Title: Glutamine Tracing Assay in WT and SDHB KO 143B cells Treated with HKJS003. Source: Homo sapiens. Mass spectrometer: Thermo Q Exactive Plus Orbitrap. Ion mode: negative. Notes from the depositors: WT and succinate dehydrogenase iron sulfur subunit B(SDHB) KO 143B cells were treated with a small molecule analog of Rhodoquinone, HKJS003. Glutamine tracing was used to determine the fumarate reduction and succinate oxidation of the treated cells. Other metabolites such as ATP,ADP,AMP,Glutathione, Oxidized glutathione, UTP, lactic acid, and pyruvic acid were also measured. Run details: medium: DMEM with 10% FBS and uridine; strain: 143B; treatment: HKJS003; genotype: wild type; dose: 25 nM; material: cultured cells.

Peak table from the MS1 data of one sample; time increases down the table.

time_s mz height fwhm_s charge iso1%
728 217.084 7.3e4 9 - -
728 121.003 7.3e4 9 - -
728 215.057 7.0e4 13 - -
728 163.050 6.3e4 10 - -
728 163.069 6.3e4 6 - -
729 228.932 6.5e4 45 - -
729 118.932 6.4e4 25 - -
732 80.010 6.7e4 58 - -
733 158.943 9.5e4 91 - -
735 178.073 7.8e4 26 - -
735 182.056 7.6e4 26 - -
735 140.965 7.2e4 49 - -
735 92.928 6.9e4 57 - -
735 215.057 5.6e4 9 - -
735 116.079 5.5e4 19 - -
735 165.066 5.1e4 12 - -
736 124.014 8.1e4 7 - -
736 167.045 7.3e4 20 - -
736 112.998 6.2e4 13 - -
736 140.034 5.8e4 9 - -
736 181.051 5.3e4 7 - -
739 136.039 6.5e4 70 - -
739 195.067 5.1e4 13 - -
741 206.068 8.5e4 9 - -
741 131.043 7.9e4 13 - -
741 121.059 6.8e4 12 - -
741 93.000 5.8e4 14 - -
741 140.071 5.4e4 22 - -
741 216.052 5.3e4 6 - -
744 185.090 9.6e4 20 - -
744 112.003 6.6e4 38 - -
745 139.014 9.6e4 19 - -
745 211.134 5.3e4 6 - -
745 313.186 5.6e4 18 - -
746 235.953 1.1e5 29 - -
746 105.037 7.1e4 53 - -
746 265.057 6.7e4 20 - -
746 150.001 5.5e4 10 - -
746 152.071 5.4e4 6 - -
748 203.088 8.4e4 14 - -
